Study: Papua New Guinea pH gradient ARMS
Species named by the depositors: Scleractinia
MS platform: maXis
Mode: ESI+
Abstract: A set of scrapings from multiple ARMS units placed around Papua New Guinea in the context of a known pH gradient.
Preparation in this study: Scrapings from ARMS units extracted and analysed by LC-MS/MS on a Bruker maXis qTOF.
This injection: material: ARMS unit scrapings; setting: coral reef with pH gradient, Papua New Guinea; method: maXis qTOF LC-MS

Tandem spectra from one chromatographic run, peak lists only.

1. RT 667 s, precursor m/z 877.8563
<pre>
226.9525 [100.00]
472.9030 [88.28]
469.9209 [74.80]
430.9081 [57.23]
401.9333 [49.66]
336.9266 [44.14]
566.8889 [38.62]
265.9626 [33.11]
362.9202 [30.00]
401.9681 [26.56]
404.9137 [25.85]
811.4487 [24.83]
559.9008 [24.13]
268.9547 [23.79]
158.9622 [23.45]
580.4198 [21.03]
350.9452 [20.69]
263.1602 [19.65]
379.8989 [18.97]
381.9265 [18.97]
721.8688 [18.97]
786.8464 [18.27]
227.9633 [17.93]
510.8977 [17.93]
275.0895 [17.59]
432.9066 [17.24]
537.9079 [16.89]
541.0325 [16.89]
</pre>

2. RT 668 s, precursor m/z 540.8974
<pre>
200.9504 [100.00]
135.0018 [31.42]
158.9607 [28.52]
226.9503 [22.12]
132.9851 [20.51]
538.3505 [16.66]
497.3003 [16.35]
197.9786 [16.03]
351.2469 [16.03]
538.9140 [16.03]
221.9722 [15.71]
198.9467 [15.38]
265.9582 [15.38]
169.0851 [15.06]
129.9865 [14.75]
167.0134 [14.75]
383.1562 [14.75]
470.3413 [14.75]
263.1826 [14.43]
469.2112 [14.43]
159.9599 [13.78]
356.2591 [13.78]
419.1618 [13.78]
270.9769 [13.15]
307.1530 [12.82]
294.9331 [12.18]
502.4965 [11.86]
267.0518 [11.54]
</pre>

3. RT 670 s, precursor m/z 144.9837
<pre>
131.9529 [100.00]
121.9594 [60.06]
123.9551 [41.63]
103.9514 [35.21]
133.9546 [30.22]
105.9477 [18.84]
131.0549 [11.60]
103.9741 [10.77]
122.9584 [9.11]
</pre>

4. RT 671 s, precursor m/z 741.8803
<pre>
265.9471 [100.00]
336.9081 [75.98]
200.9448 [60.35]
226.9398 [59.33]
158.9523 [52.00]
430.9017 [28.66]
404.8898 [28.00]
242.9102 [27.66]
469.9073 [25.34]
498.8705 [23.67]
401.9143 [23.33]
301.1979 [21.34]
294.9217 [19.67]
243.9392 [19.34]
491.8930 [19.34]
266.9462 [18.66]
337.9224 [18.66]
650.8241 [18.66]
738.5247 [18.01]
107.9565 [17.66]
531.8276 [17.66]
446.8728 [17.33]
472.8790 [17.33]
431.8907 [17.00]
382.2602 [16.66]
570.8265 [16.66]
177.0999 [16.33]
353.0696 [16.33]
</pre>

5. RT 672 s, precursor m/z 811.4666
<pre>
226.9136 [100.00]
336.8719 [42.04]
430.8377 [38.45]
158.9339 [29.96]
401.8703 [29.66]
150.1050 [26.37]
362.8629 [26.37]
265.9212 [20.61]
401.8951 [18.96]
265.9582 [15.38]
294.2013 [15.38]
692.7253 [15.38]
647.8560 [15.11]
294.8942 [14.83]
589.3945 [14.83]
218.8803 [14.56]
472.8334 [14.28]
498.8126 [14.28]
703.7365 [14.28]
268.9001 [14.01]
515.8234 [14.01]
742.3248 [14.01]
807.6600 [14.01]
809.4028 [13.73]
702.7664 [13.46]
404.8529 [13.18]
808.4407 [13.18]
516.8545 [12.92]
</pre>

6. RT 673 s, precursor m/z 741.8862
<pre>
226.8899 [100.00]
200.8956 [43.51]
336.8344 [31.49]
294.8530 [29.81]
430.7941 [29.81]
404.8048 [24.04]
265.8883 [19.71]
401.8286 [16.35]
437.0742 [15.62]
381.2013 [14.90]
674.2701 [14.66]
411.0037 [14.43]
498.7703 [14.43]
330.0651 [13.94]
399.0975 [13.46]
243.8755 [12.98]
740.3782 [12.98]
268.8701 [12.74]
447.8102 [12.50]
402.8311 [12.26]
671.2752 [12.26]
227.8877 [12.02]
739.3173 [11.78]
105.0412 [11.30]
604.7053 [11.30]
346.8268 [11.06]
362.8323 [11.06]
541.7358 [11.06]
</pre>

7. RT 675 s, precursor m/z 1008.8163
<pre>
226.9116 [100.00]
566.8001 [30.62]
362.8610 [28.71]
430.8424 [22.96]
307.1045 [14.36]
922.6591 [13.64]
906.6542 [13.39]
936.6693 [13.39]
770.7209 [13.16]
665.7389 [12.92]
401.8725 [12.44]
805.2041 [12.44]
962.6402 [12.44]
941.6895 [11.72]
158.9383 [11.48]
432.8506 [11.48]
615.4565 [11.24]
732.7290 [11.24]
327.8411 [11.00]
431.8325 [11.00]
869.1754 [10.77]
870.6603 [10.77]
625.7781 [10.53]
636.8382 [10.53]
615.5157 [10.28]
907.6510 [10.05]
839.2173 [9.81]
771.7563 [9.57]
</pre>

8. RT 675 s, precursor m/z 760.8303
<pre>
226.9134 [100.00]
352.8406 [37.70]
420.8194 [30.32]
158.9378 [30.05]
430.8498 [22.95]
336.8727 [22.68]
280.8452 [18.58]
757.4056 [17.48]
486.9979 [17.21]
756.3325 [17.21]
698.3960 [16.94]
472.8730 [15.58]
362.8619 [15.03]
636.8081 [14.76]
285.0562 [14.48]
286.8582 [14.48]
354.8496 [14.21]
218.8883 [13.94]
238.9575 [13.94]
297.9462 [13.94]
200.9187 [13.66]
651.7545 [13.66]
514.7824 [13.39]
608.7770 [13.39]
228.9107 [12.84]
295.0712 [12.84]
469.8444 [12.84]
470.8413 [12.57]
</pre>

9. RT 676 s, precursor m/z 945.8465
<pre>
226.9613 [100.00]
401.9510 [39.58]
158.9735 [32.30]
472.9252 [28.12]
540.9177 [23.96]
608.9088 [21.88]
673.9523 [21.88]
362.9456 [21.53]
634.8995 [21.53]
430.9268 [21.18]
227.9666 [19.09]
404.9360 [19.09]
537.9426 [19.09]
607.9325 [19.09]
677.9003 [19.09]
646.4745 [18.41]
431.0023 [18.05]
242.9442 [17.02]
605.9304 [17.02]
437.2140 [16.66]
469.9439 [16.66]
540.8765 [16.66]
453.0945 [16.32]
473.9391 [15.97]
498.9236 [15.97]
541.9370 [15.97]
734.8848 [15.97]
843.1188 [15.97]
</pre>

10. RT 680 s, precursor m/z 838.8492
<pre>
226.9808 [100.00]
430.9715 [91.94]
362.9763 [64.55]
498.9676 [29.37]
566.9664 [23.79]
294.9774 [17.07]
227.9858 [13.94]
431.9904 [10.50]
634.9575 [9.76]
228.9821 [8.86]
158.9850 [7.79]
413.3282 [7.22]
770.9289 [6.56]
702.9568 [6.15]
285.9655 [5.83]
424.9453 [5.66]
218.9389 [5.50]
435.1028 [4.18]
497.2950 [4.18]
651.9594 [4.18]
120.0193 [4.10]
463.9548 [3.94]
265.9977 [3.85]
365.9807 [3.85]
499.9797 [3.85]
565.8917 [3.78]
216.9468 [3.69]
363.9790 [3.69]
</pre>

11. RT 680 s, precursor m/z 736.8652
<pre>
226.9805 [100.00]
294.9754 [40.50]
362.9753 [40.26]
430.9761 [38.75]
566.9661 [26.49]
158.9792 [22.50]
634.9603 [20.50]
498.9631 [17.50]
502.9568 [17.25]
635.9741 [16.00]
227.9863 [15.50]
266.0074 [14.75]
431.9738 [14.50]
702.9481 [14.50]
694.2924 [13.00]
363.9928 [12.74]
394.9486 [12.25]
469.9804 [12.25]
497.4326 [12.25]
446.9397 [11.50]
493.3261 [11.50]
394.3593 [11.25]
444.7208 [11.25]
446.4938 [11.00]
611.6271 [11.00]
464.8813 [10.50]
461.9634 [10.25]
734.3928 [10.25]
</pre>

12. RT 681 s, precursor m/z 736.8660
<pre>
226.9725 [100.00]
362.9612 [64.40]
430.9537 [51.46]
158.9774 [50.49]
498.9496 [34.38]
294.9655 [34.13]
378.9367 [22.35]
363.9626 [21.88]
702.9202 [19.47]
567.9398 [18.99]
566.9560 [18.51]
634.9526 [18.51]
566.9241 [17.31]
566.9368 [16.59]
431.9617 [16.35]
307.1840 [15.38]
440.9753 [15.15]
515.9503 [13.70]
469.9659 [13.22]
561.1774 [13.22]
463.0963 [12.98]
728.8991 [12.74]
635.9636 [12.50]
401.9605 [12.02]
571.9167 [11.78]
500.9389 [11.54]
601.8511 [11.54]
296.8185 [10.82]
</pre>

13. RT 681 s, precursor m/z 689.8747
<pre>
226.9729 [100.00]
362.9625 [39.31]
158.9747 [38.99]
352.9214 [28.44]
498.9475 [26.51]
364.9805 [24.91]
392.0151 [23.33]
488.9279 [23.00]
554.9804 [22.68]
129.9996 [21.08]
469.9705 [20.13]
329.2897 [19.81]
420.9259 [19.49]
620.5820 [19.49]
638.9333 [17.90]
197.9938 [17.57]
401.9788 [17.57]
573.5505 [16.93]
200.9791 [16.30]
294.9669 [15.65]
687.6256 [15.33]
440.0313 [15.01]
515.3899 [15.01]
556.9180 [15.01]
353.9247 [14.70]
323.2250 [14.38]
473.9299 [14.38]
430.9505 [14.06]
</pre>

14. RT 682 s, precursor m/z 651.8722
<pre>
226.9725 [100.00]
158.9803 [42.55]
362.9600 [33.33]
265.9874 [27.98]
242.9473 [26.49]
648.5084 [24.71]
469.9702 [20.24]
228.9789 [16.97]
310.0090 [16.97]
241.1255 [16.37]
278.2721 [15.17]
243.9666 [14.28]
294.9731 [14.28]
235.1580 [13.99]
587.5724 [13.99]
311.0577 [13.70]
480.8450 [13.70]
106.9609 [13.39]
313.0582 [13.39]
393.3284 [13.39]
218.1064 [13.10]
381.1638 [12.79]
517.5157 [12.79]
200.9713 [12.50]
227.9683 [12.50]
310.9489 [12.20]
353.9434 [12.20]
329.2824 [11.90]
</pre>

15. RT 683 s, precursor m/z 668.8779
<pre>
226.9634 [100.00]
430.9338 [48.14]
362.9453 [37.74]
498.9250 [27.15]
634.9088 [22.12]
363.9514 [15.43]
566.9150 [15.05]
432.9657 [13.20]
295.9545 [12.27]
397.2379 [12.27]
431.9444 [12.27]
393.3363 [10.97]
379.9256 [10.78]
294.9448 [10.60]
393.1429 [10.60]
635.9079 [10.41]
401.2464 [9.67]
395.9260 [9.30]
383.2535 [8.92]
431.0339 [8.55]
465.2476 [8.55]
207.1002 [8.18]
567.9265 [8.18]
398.2024 [7.81]
324.2003 [7.62]
498.9919 [7.62]
652.8983 [7.62]
665.4653 [7.43]
</pre>

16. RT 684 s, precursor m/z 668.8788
<pre>
226.9550 [100.00]
430.9189 [64.11]
362.9325 [46.88]
158.9651 [32.81]
498.9074 [25.20]
294.9380 [21.98]
634.8884 [14.50]
566.9019 [12.67]
242.9256 [11.60]
431.9180 [10.69]
461.0399 [9.92]
267.9688 [9.16]
667.3272 [8.55]
299.1545 [8.25]
90.9776 [8.09]
265.9753 [7.94]
465.2072 [7.94]
465.2373 [7.79]
572.8374 [7.64]
216.9294 [7.33]
311.2943 [7.33]
529.1885 [7.33]
107.9695 [7.03]
353.0432 [7.03]
277.1833 [6.87]
500.9611 [6.87]
567.8876 [6.87]
430.9877 [6.72]
</pre>

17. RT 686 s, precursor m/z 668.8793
<pre>
226.9499 [100.00]
362.9223 [62.35]
566.8903 [57.18]
430.9100 [48.97]
498.8896 [47.73]
158.9618 [24.49]
227.9547 [23.05]
634.8837 [19.96]
294.9388 [17.90]
431.9073 [15.84]
228.9530 [15.22]
90.9720 [13.78]
667.1905 [13.57]
565.2773 [12.14]
316.2145 [11.73]
129.9865 [11.52]
243.9838 [11.52]
461.8926 [11.52]
295.9459 [10.70]
296.9361 [10.49]
522.1556 [10.49]
363.9409 [10.29]
466.2115 [10.29]
427.2768 [9.67]
438.1855 [9.67]
465.2022 [9.67]
499.8781 [9.67]
598.5636 [9.47]
</pre>

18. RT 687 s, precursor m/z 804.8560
<pre>
226.9486 [100.00]
430.9153 [44.65]
158.9624 [35.94]
498.8958 [34.42]
362.9226 [31.59]
566.8805 [25.71]
702.8608 [18.74]
800.4593 [14.60]
634.8749 [14.38]
557.8588 [11.98]
469.9274 [11.55]
336.9278 [11.33]
568.8792 [11.11]
458.2914 [10.89]
573.1785 [10.89]
294.9196 [10.46]
431.9009 [10.46]
673.8901 [10.46]
420.8833 [10.02]
703.9031 [10.02]
229.8060 [9.80]
284.9872 [9.59]
770.8507 [9.37]
394.8772 [8.93]
646.5485 [8.93]
404.9142 [8.72]
530.8408 [8.50]
599.9326 [8.50]
</pre>

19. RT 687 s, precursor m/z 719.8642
<pre>
226.9498 [100.00]
362.9252 [36.06]
242.9234 [33.89]
158.9620 [29.79]
265.9607 [28.69]
430.9102 [27.05]
239.9593 [23.50]
243.9405 [21.03]
515.9031 [19.13]
652.4346 [19.13]
447.9003 [18.03]
177.0837 [16.94]
293.1314 [16.94]
402.9702 [16.66]
200.9471 [16.13]
498.9021 [15.58]
266.9706 [15.30]
174.9423 [14.76]
226.9967 [14.48]
378.9413 [14.48]
141.9467 [13.94]
401.9401 [13.94]
633.4681 [13.94]
490.9920 [13.66]
350.2706 [13.39]
311.9347 [12.57]
431.9092 [12.57]
469.9228 [12.57]
</pre>

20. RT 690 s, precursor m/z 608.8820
<pre>
336.9263 [100.00]
226.9456 [67.14]
404.9085 [51.42]
200.9474 [44.09]
265.9610 [41.02]
158.9611 [29.22]
268.9604 [26.12]
362.9250 [22.47]
378.1465 [18.54]
266.9796 [18.26]
270.9724 [18.26]
401.9324 [16.58]
90.9736 [16.30]
585.8825 [16.02]
242.9274 [15.45]
266.0082 [15.17]
369.0567 [15.17]
405.9165 [15.17]
566.8999 [14.33]
430.9058 [14.05]
325.9633 [13.49]
406.9460 [13.49]
311.1204 [12.93]
363.9247 [12.93]
268.9343 [12.65]
469.3567 [12.36]
514.9049 [12.36]
515.9061 [12.36]
</pre>

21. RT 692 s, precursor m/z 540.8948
<pre>
200.9491 [100.00]
226.9485 [45.73]
129.9851 [31.27]
362.9293 [22.46]
242.9177 [19.25]
425.1636 [16.58]
538.2938 [16.58]
134.9992 [16.31]
132.9825 [15.77]
158.9673 [14.44]
198.9434 [13.90]
268.9930 [13.64]
298.9139 [13.64]
538.3307 [13.64]
197.9732 [12.56]
221.9658 [12.30]
227.9506 [12.30]
228.9523 [12.30]
510.3249 [12.30]
336.9304 [12.03]
309.1786 [11.77]
340.0354 [11.50]
344.0104 [11.23]
539.3147 [10.69]
270.9747 [10.42]
337.2337 [10.42]
201.9515 [10.16]
265.9594 [9.63]
</pre>

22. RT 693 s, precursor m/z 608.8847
<pre>
200.9505 [100.00]
226.9501 [55.08]
158.9623 [33.69]
265.9613 [24.84]
129.9904 [17.07]
106.9542 [14.47]
132.9827 [13.17]
340.3589 [13.17]
251.1258 [12.74]
197.9708 [12.52]
336.9258 [12.52]
162.0051 [12.31]
378.9019 [12.10]
174.9367 [11.66]
451.3046 [11.23]
107.9651 [11.02]
486.8370 [10.80]
317.1879 [10.58]
243.9422 [10.37]
201.9501 [10.15]
393.3062 [10.15]
606.3344 [10.15]
607.3590 [10.15]
266.9702 [9.72]
606.4128 [9.72]
283.2624 [9.50]
311.0049 [8.86]
404.9078 [8.86]
</pre>

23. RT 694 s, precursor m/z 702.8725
<pre>
226.9507 [100.00]
362.9228 [25.63]
158.9620 [13.16]
430.9120 [12.96]
294.9379 [7.65]
227.9571 [7.18]
498.9008 [3.34]
</pre>

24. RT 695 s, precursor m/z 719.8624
<pre>
226.9489 [100.00]
362.9333 [33.18]
243.9329 [25.17]
227.9518 [17.68]
265.9616 [17.43]
378.9149 [17.43]
311.9193 [16.47]
295.9396 [15.01]
352.9135 [15.01]
158.9648 [14.28]
672.9102 [13.81]
378.8814 [13.56]
52.9417 [13.32]
353.0854 [13.32]
379.9190 [13.32]
263.1220 [13.07]
311.0131 [12.83]
365.2071 [12.83]
375.0277 [12.59]
228.9474 [12.11]
662.9217 [12.11]
129.9872 [11.87]
371.0762 [11.87]
538.9155 [11.87]
242.9210 [11.62]
469.9154 [11.62]
470.8823 [11.62]
391.2637 [11.38]
</pre>

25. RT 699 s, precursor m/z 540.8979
<pre>
200.9535 [100.00]
226.9528 [47.51]
158.9620 [29.71]
265.9666 [27.49]
131.9901 [20.00]
268.9593 [18.62]
129.9859 [17.50]
243.9442 [17.50]
242.9251 [16.66]
227.0022 [16.39]
277.9716 [16.39]
382.8840 [15.28]
479.5067 [14.17]
376.9450 [13.61]
132.9659 [12.78]
242.9461 [12.78]
504.8169 [12.50]
266.9604 [11.94]
270.9718 [11.66]
539.2944 [11.66]
539.2112 [11.39]
239.9680 [11.11]
337.1616 [10.00]
221.9718 [9.44]
267.9695 [8.33]
362.9431 [8.06]
382.0938 [8.06]
377.0107 [6.95]
</pre>

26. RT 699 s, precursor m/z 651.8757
<pre>
226.9499 [100.00]
294.9445 [36.60]
243.9474 [31.71]
362.9355 [23.62]
242.9281 [17.87]
336.9297 [16.60]
158.9638 [15.53]
265.9566 [15.32]
430.9016 [13.62]
270.9839 [12.77]
435.8686 [12.34]
311.0087 [12.13]
405.9082 [12.13]
379.1236 [11.91]
649.4227 [11.91]
268.9379 [11.70]
552.0137 [10.85]
401.9643 [10.64]
469.9169 [10.64]
503.8917 [9.58]
515.8718 [9.58]
540.9039 [9.58]
227.9524 [9.36]
378.0161 [9.36]
244.9464 [8.94]
310.9333 [8.94]
312.0063 [8.72]
174.9574 [8.51]
</pre>

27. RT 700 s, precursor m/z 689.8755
<pre>
226.9526 [100.00]
158.9616 [41.77]
430.9153 [34.55]
634.8636 [32.57]
352.8894 [28.61]
265.9614 [26.32]
420.8791 [25.98]
336.9350 [25.00]
608.9032 [24.01]
90.9825 [23.68]
498.9123 [23.35]
610.0333 [22.36]
362.9318 [22.03]
364.2109 [20.40]
621.4163 [20.07]
276.9310 [19.74]
472.9065 [19.74]
630.8433 [19.74]
488.8896 [18.75]
598.0496 [18.42]
216.9217 [18.09]
266.9705 [18.09]
363.9413 [17.76]
553.1370 [17.76]
327.2268 [16.44]
374.9388 [16.44]
432.9654 [16.44]
235.1340 [16.11]
</pre>

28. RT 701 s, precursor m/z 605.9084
<pre>
200.9513 [100.00]
226.9512 [43.99]
158.9601 [34.23]
129.9871 [33.33]
265.9590 [27.88]
336.9204 [19.51]
361.1551 [15.87]
201.0094 [15.65]
380.9113 [14.73]
333.2586 [14.28]
362.9224 [14.06]
216.9189 [13.83]
602.4252 [13.15]
542.8663 [12.70]
90.9794 [12.47]
134.0290 [11.57]
243.9414 [11.34]
270.8408 [11.34]
197.9734 [10.88]
226.9904 [9.98]
266.9604 [9.98]
267.1133 [9.98]
258.9282 [9.75]
437.1939 [8.84]
420.8745 [8.62]
279.7663 [8.16]
294.9260 [8.16]
402.8377 [8.16]
</pre>

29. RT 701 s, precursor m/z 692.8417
<pre>
226.9508 [100.00]
200.9464 [37.04]
216.9205 [31.62]
362.9214 [30.81]
158.9587 [25.95]
363.9251 [22.17]
404.9091 [22.17]
431.9085 [19.46]
217.9225 [18.10]
135.0007 [17.30]
570.8547 [17.30]
472.8909 [15.94]
396.8882 [15.67]
540.8870 [15.41]
335.1214 [15.14]
515.4684 [15.14]
488.8838 [14.60]
265.9589 [13.78]
283.0012 [13.78]
502.9121 [13.78]
667.4773 [13.78]
129.9841 [13.51]
552.9565 [13.51]
566.9148 [12.98]
690.4915 [12.98]
218.9167 [12.43]
405.9314 [12.43]
422.8652 [12.16]
</pre>

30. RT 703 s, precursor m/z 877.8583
<pre>
226.9501 [100.00]
469.9169 [73.93]
540.8837 [65.14]
336.9247 [48.27]
404.9125 [37.94]
242.9271 [35.62]
472.8989 [32.57]
566.8806 [32.57]
634.8665 [32.57]
362.9236 [30.64]
567.8848 [27.59]
466.2283 [23.38]
711.0779 [22.61]
265.9548 [21.84]
470.9266 [21.84]
129.9836 [21.07]
158.9595 [21.07]
352.8998 [19.92]
228.9579 [19.54]
378.9046 [18.77]
333.9407 [18.40]
438.8461 [18.40]
744.8346 [18.40]
474.9430 [18.01]
718.8312 [18.01]
500.9085 [16.86]
812.7377 [16.86]
380.0328 [16.48]
</pre>

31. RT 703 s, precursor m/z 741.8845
<pre>
226.9496 [100.00]
430.9034 [48.85]
265.9588 [39.60]
336.9229 [32.08]
362.9213 [28.32]
401.9310 [28.32]
158.9662 [27.47]
200.9508 [26.29]
404.9094 [26.00]
268.9599 [23.99]
242.9226 [19.36]
472.8957 [18.79]
673.4736 [18.79]
410.2077 [17.63]
539.4294 [16.76]
498.9034 [16.19]
107.9647 [15.89]
311.9219 [15.89]
566.8514 [15.32]
469.9108 [15.03]
674.4243 [14.45]
243.9446 [13.87]
343.0066 [13.87]
160.9651 [13.29]
584.9183 [13.29]
739.5428 [13.29]
352.8961 [13.00]
336.8422 [12.72]
</pre>

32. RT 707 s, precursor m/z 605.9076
<pre>
200.9695 [100.00]
226.9699 [52.15]
265.9849 [47.07]
158.9757 [27.27]
197.9911 [23.00]
368.9442 [20.06]
129.9956 [19.52]
471.3625 [15.77]
147.1249 [15.25]
568.1832 [15.25]
294.9587 [14.71]
391.9859 [14.71]
266.9886 [14.17]
174.9521 [13.90]
336.9616 [13.64]
268.9571 [13.37]
267.0229 [13.10]
601.5161 [12.56]
603.5337 [12.56]
199.9899 [12.30]
286.1351 [12.03]
603.4702 [11.77]
603.5777 [11.77]
239.9800 [11.50]
237.0047 [10.69]
339.1671 [10.69]
364.9639 [10.69]
362.9478 [10.42]
</pre>

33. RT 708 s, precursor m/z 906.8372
<pre>
430.9706 [100.00]
362.9751 [75.93]
226.9804 [56.69]
566.9662 [49.02]
498.9658 [48.17]
634.9636 [18.01]
294.9758 [16.42]
770.9368 [15.58]
158.9831 [12.29]
839.5995 [10.58]
431.9662 [10.34]
567.9505 [9.61]
500.9771 [9.49]
363.9775 [9.12]
667.9772 [8.51]
460.3384 [8.39]
461.0006 [8.15]
223.0037 [8.03]
453.4041 [7.91]
295.0289 [7.18]
547.5388 [7.18]
271.0098 [6.81]
296.9842 [6.81]
635.9628 [6.81]
499.9742 [6.69]
838.9587 [6.45]
582.9484 [6.20]
474.9894 [5.96]
</pre>

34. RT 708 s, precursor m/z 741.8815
<pre>
226.9807 [100.00]
265.9988 [47.02]
336.9689 [43.70]
362.9748 [30.10]
401.9897 [23.30]
200.9787 [21.66]
566.9706 [15.47]
437.9588 [15.05]
404.9722 [14.43]
430.9685 [13.61]
469.9927 [13.40]
586.9727 [13.40]
498.9743 [12.16]
650.9269 [11.76]
448.9355 [10.93]
383.3615 [10.72]
667.2418 [10.31]
263.1644 [9.90]
583.9532 [9.90]
363.9819 [9.69]
420.9335 [9.69]
443.9857 [9.69]
159.0044 [9.48]
638.9125 [9.48]
738.6370 [9.48]
334.0070 [9.28]
432.9707 [9.28]
437.2386 [9.07]
</pre>

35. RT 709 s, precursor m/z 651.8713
<pre>
226.9797 [100.00]
243.9723 [66.80]
336.9663 [27.91]
404.9783 [24.91]
451.3256 [23.93]
245.0198 [22.92]
158.9808 [21.92]
296.9739 [21.59]
291.1886 [18.93]
362.9716 [18.27]
197.0978 [17.94]
242.9582 [17.60]
310.9620 [17.60]
265.9996 [17.27]
159.9897 [16.94]
216.9552 [16.94]
227.9738 [16.94]
431.9732 [16.28]
447.9619 [15.94]
197.9986 [15.61]
352.9280 [15.61]
457.9246 [15.61]
256.0039 [15.28]
294.9708 [15.28]
200.9812 [14.62]
290.2690 [14.62]
90.9903 [14.28]
373.9888 [13.95]
</pre>

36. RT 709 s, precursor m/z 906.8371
<pre>
430.9910 [100.00]
226.9921 [83.15]
498.9935 [68.07]
362.9935 [54.39]
566.9977 [25.68]
431.9980 [16.02]
158.9934 [14.01]
227.9978 [12.60]
432.9976 [11.78]
634.9918 [9.42]
568.0014 [9.07]
702.9929 [8.25]
294.9870 [8.13]
839.0032 [7.89]
398.2466 [7.78]
663.5903 [7.42]
501.0468 [6.95]
560.9438 [6.95]
425.2051 [6.83]
635.9911 [6.71]
371.2881 [6.36]
568.9927 [6.12]
772.6179 [6.12]
242.9714 [6.01]
608.9831 [6.01]
770.9955 [5.89]
201.0820 [5.65]
249.2066 [5.65]
</pre>

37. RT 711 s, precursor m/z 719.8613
<pre>
226.9951 [100.00]
242.9768 [25.17]
266.0106 [17.53]
362.9960 [17.53]
243.9921 [12.67]
586.2711 [11.80]
465.3123 [11.29]
378.9744 [10.42]
406.9642 [10.42]
158.9915 [10.24]
470.0169 [9.89]
447.9913 [9.72]
517.0149 [9.72]
133.0141 [9.03]
430.9984 [8.86]
338.0007 [8.68]
123.0677 [8.51]
243.0045 [8.51]
287.0099 [8.51]
451.4801 [8.51]
336.9805 [8.33]
491.9991 [8.33]
352.3889 [8.16]
541.0027 [8.16]
200.9883 [7.98]
382.3685 [7.98]
587.6454 [7.98]
398.9494 [7.81]
</pre>

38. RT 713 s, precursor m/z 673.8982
<pre>
226.9871 [100.00]
200.9827 [60.40]
266.0038 [57.42]
336.9772 [43.75]
158.9903 [39.89]
430.9809 [31.25]
402.0023 [26.49]
404.3163 [24.40]
90.9831 [19.35]
133.0071 [19.35]
135.0278 [19.04]
362.9896 [19.04]
268.0564 [18.15]
671.4147 [17.86]
376.0106 [17.55]
235.1700 [16.08]
130.0008 [15.77]
298.9537 [15.48]
268.9990 [15.17]
334.0012 [15.17]
347.2765 [14.88]
198.9880 [14.59]
299.0501 [14.28]
670.5270 [14.28]
643.0512 [13.70]
438.2744 [13.39]
596.9200 [13.39]
181.0548 [13.10]
</pre>

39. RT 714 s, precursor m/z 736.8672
<pre>
226.9765 [100.00]
158.9856 [74.80]
430.9645 [73.83]
362.9709 [52.78]
566.9556 [40.92]
294.9761 [29.79]
634.9581 [29.79]
498.9544 [29.54]
296.9815 [15.73]
401.9896 [15.01]
396.9442 [14.77]
411.2406 [14.77]
431.9693 [14.53]
703.9547 [14.53]
702.9457 [14.28]
500.9536 [13.81]
700.9559 [13.81]
228.9784 [13.32]
161.1863 [13.07]
595.9561 [13.07]
598.9237 [12.59]
466.2806 [12.11]
363.9828 [11.87]
734.6276 [11.38]
394.9244 [11.14]
556.9349 [10.89]
676.9414 [10.89]
496.1718 [10.66]
</pre>

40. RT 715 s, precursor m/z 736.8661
<pre>
226.9701 [100.00]
430.9486 [68.75]
362.9579 [42.19]
498.9462 [36.72]
158.9791 [25.81]
702.9271 [25.61]
566.9346 [21.28]
634.9450 [19.58]
469.9546 [17.14]
703.9222 [15.06]
294.9632 [14.50]
460.9675 [11.11]
634.9254 [10.55]
572.9373 [9.98]
636.9441 [9.79]
311.9517 [9.23]
635.9198 [9.23]
400.9413 [8.85]
422.9059 [8.85]
227.9798 [8.66]
567.9526 [8.47]
288.1171 [8.29]
364.9480 [8.29]
551.8870 [8.29]
492.9102 [8.10]
265.9757 [7.53]
395.0649 [7.53]
697.0953 [7.53]
</pre>

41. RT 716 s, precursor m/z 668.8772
<pre>
226.9628 [100.00]
362.9455 [32.47]
430.9320 [24.15]
158.9723 [20.21]
498.9352 [12.38]
635.9114 [12.38]
294.9506 [9.07]
227.9647 [7.48]
488.9726 [7.23]
407.9958 [6.74]
469.9554 [6.74]
258.9088 [6.62]
635.6918 [6.62]
396.9005 [6.49]
431.9695 [6.49]
566.9113 [6.37]
567.9346 [6.37]
609.4365 [6.25]
502.9174 [6.01]
420.9043 [5.76]
434.9431 [5.76]
628.8607 [5.76]
432.9613 [5.64]
466.2436 [5.64]
593.4197 [5.64]
634.8922 [5.51]
634.9357 [5.39]
364.9352 [5.15]
</pre>

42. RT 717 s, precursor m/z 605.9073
<pre>
226.9598 [100.00]
200.9618 [82.91]
265.9752 [52.39]
129.9963 [24.73]
423.2309 [18.15]
291.1724 [16.32]
267.9858 [15.78]
135.0113 [15.26]
267.0646 [15.26]
565.4152 [15.26]
242.9394 [14.21]
177.0042 [13.95]
367.0941 [13.95]
603.5225 [13.95]
197.9840 [13.16]
398.9531 [12.89]
158.9767 [12.63]
227.9619 [12.63]
301.2322 [12.63]
106.9545 [12.10]
379.9254 [11.84]
543.4376 [11.58]
384.9657 [11.05]
472.3746 [11.05]
373.2169 [10.79]
394.3156 [10.79]
509.9164 [10.79]
542.8949 [10.79]
</pre>

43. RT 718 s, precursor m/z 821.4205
<pre>
685.4437 [100.00]
686.4512 [39.75]
226.9512 [34.96]
430.9137 [13.87]
687.4481 [13.87]
158.9586 [12.87]
161.1087 [11.27]
673.9169 [9.83]
690.6036 [9.83]
566.9154 [9.25]
129.9852 [8.67]
157.0973 [8.67]
812.8495 [8.38]
413.8920 [8.24]
584.8825 [8.24]
499.9126 [8.09]
537.9993 [7.37]
227.9659 [7.23]
514.8810 [7.23]
735.8833 [7.08]
265.9696 [6.93]
431.9156 [6.93]
624.8573 [6.93]
336.9384 [6.79]
690.2742 [6.79]
771.6431 [6.65]
676.8547 [6.50]
737.6552 [6.50]
</pre>

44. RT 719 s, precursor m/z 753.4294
<pre>
685.4469 [100.00]
686.4484 [58.94]
711.3892 [26.51]
710.3932 [19.65]
709.4034 [17.90]
712.4036 [16.96]
226.9535 [14.67]
430.9247 [12.92]
687.4573 [12.38]
420.8851 [10.10]
362.9303 [9.56]
129.9903 [7.54]
227.9597 [7.54]
465.2304 [7.54]
395.3058 [7.40]
367.1305 [7.27]
498.9033 [7.27]
510.9007 [7.00]
333.0055 [6.73]
689.1184 [6.73]
336.9362 [6.60]
463.1764 [6.60]
417.9138 [6.46]
534.8597 [6.46]
536.8546 [6.46]
703.4393 [6.46]
566.8959 [6.32]
469.9298 [6.19]
</pre>

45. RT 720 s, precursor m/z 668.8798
<pre>
226.9541 [100.00]
430.9203 [53.52]
362.9324 [36.91]
498.9113 [30.15]
158.9687 [24.56]
294.9427 [24.41]
634.8854 [15.15]
566.9023 [13.67]
227.9584 [11.91]
373.1188 [9.70]
229.7390 [9.27]
638.8743 [9.27]
447.8978 [8.09]
431.9566 [7.79]
249.1114 [7.50]
256.9657 [7.50]
531.0692 [7.50]
403.9311 [7.21]
483.3294 [7.21]
243.9430 [6.91]
253.1104 [6.91]
363.9381 [6.91]
242.9307 [6.76]
296.9466 [6.47]
431.9226 [6.47]
437.1175 [6.47]
640.9989 [6.47]
420.8769 [6.32]
</pre>

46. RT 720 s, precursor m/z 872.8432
<pre>
226.9556 [100.00]
362.9350 [35.79]
566.8945 [27.12]
430.9173 [19.74]
498.9036 [18.23]
408.1621 [17.14]
214.1020 [14.75]
685.4432 [14.32]
734.8248 [14.10]
360.8465 [13.45]
582.8958 [13.45]
634.8778 [13.23]
838.8438 [12.59]
691.1000 [12.15]
770.8887 [11.93]
463.9006 [11.50]
303.9875 [11.07]
840.8583 [10.85]
227.2390 [10.19]
401.9616 [10.19]
515.8836 [10.19]
460.9347 [9.98]
635.8646 [9.98]
669.1920 [9.76]
294.9498 [9.55]
379.9215 [9.55]
437.1800 [9.55]
686.4722 [9.55]
</pre>

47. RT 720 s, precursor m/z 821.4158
<pre>
685.4477 [100.00]
226.9551 [77.69]
157.0959 [30.81]
362.9253 [28.61]
469.9369 [27.98]
352.2372 [25.15]
686.4581 [24.52]
244.9480 [20.13]
702.8670 [19.81]
158.9650 [18.24]
417.1981 [17.92]
687.4481 [17.30]
605.8952 [16.98]
605.9320 [16.98]
135.0527 [16.36]
265.9731 [16.36]
294.9320 [16.36]
587.4984 [16.36]
299.0974 [16.04]
676.9214 [16.04]
410.8605 [15.72]
545.9216 [15.72]
352.9061 [15.41]
379.9039 [15.10]
682.7905 [15.10]
336.9451 [14.78]
242.9307 [14.47]
598.8309 [13.83]
</pre>

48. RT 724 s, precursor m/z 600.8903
<pre>
226.9768 [100.00]
362.9707 [42.11]
430.9666 [29.49]
158.9814 [22.47]
498.9601 [10.53]
228.9792 [9.76]
227.9838 [9.10]
363.9591 [8.55]
566.9574 [8.44]
333.9946 [8.22]
294.9691 [8.11]
499.9529 [7.24]
265.9865 [6.58]
398.2830 [6.03]
394.9456 [5.70]
363.9857 [5.48]
396.9257 [5.48]
599.3289 [5.48]
461.0746 [5.26]
329.2863 [5.15]
397.1280 [5.15]
431.9753 [5.15]
263.1556 [4.93]
242.9491 [4.61]
502.9199 [4.61]
326.9233 [4.50]
432.9540 [4.50]
434.9499 [4.50]
</pre>

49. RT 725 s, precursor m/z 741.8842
<pre>
265.9998 [100.00]
226.9847 [73.10]
200.9810 [37.30]
336.9789 [30.96]
430.9714 [27.66]
362.9766 [23.35]
401.9954 [17.26]
404.9697 [17.00]
498.9820 [17.00]
158.9887 [16.25]
227.9911 [15.99]
174.9697 [14.98]
264.9576 [14.47]
472.9786 [14.47]
381.3717 [14.21]
739.8947 [13.96]
305.1776 [13.20]
583.9490 [12.94]
294.9843 [12.70]
333.9976 [12.70]
431.0109 [12.70]
90.9900 [12.44]
281.0436 [12.18]
466.3875 [12.18]
467.9835 [11.68]
402.9972 [11.42]
295.9784 [10.91]
420.9450 [10.91]
</pre>

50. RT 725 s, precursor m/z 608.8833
<pre>
200.9823 [100.00]
336.9742 [80.18]
226.9817 [42.24]
271.0184 [27.73]
242.9619 [27.22]
362.9795 [24.94]
337.9779 [24.68]
158.9875 [19.34]
447.9543 [18.84]
606.6115 [17.55]
407.1231 [17.30]
473.9832 [17.05]
404.9770 [16.80]
311.0505 [15.27]
472.9690 [14.25]
399.2103 [13.99]
269.0111 [13.75]
469.9828 [13.75]
106.9649 [13.49]
107.9821 [13.49]
432.9742 [13.49]
540.3857 [12.72]
266.0060 [12.47]
583.9531 [12.21]
298.3458 [11.96]
368.9357 [11.96]
443.9767 [11.96]
515.9702 [11.96]
</pre>

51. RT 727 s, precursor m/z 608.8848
<pre>
200.9880 [100.00]
336.9893 [80.13]
226.9933 [39.94]
266.0067 [36.72]
362.9829 [27.29]
267.0141 [24.82]
404.9903 [23.33]
472.9985 [22.58]
174.9649 [21.58]
270.0153 [18.12]
447.9774 [15.88]
339.0262 [15.38]
378.9859 [15.38]
329.3009 [15.14]
311.9987 [13.89]
369.2271 [13.89]
446.9657 [13.89]
158.9917 [13.15]
406.9937 [13.15]
278.2471 [12.90]
407.0242 [12.41]
588.9233 [12.16]
430.9997 [11.91]
249.2030 [11.66]
133.0104 [10.92]
402.0056 [10.92]
470.0126 [10.92]
269.0219 [10.42]
</pre>
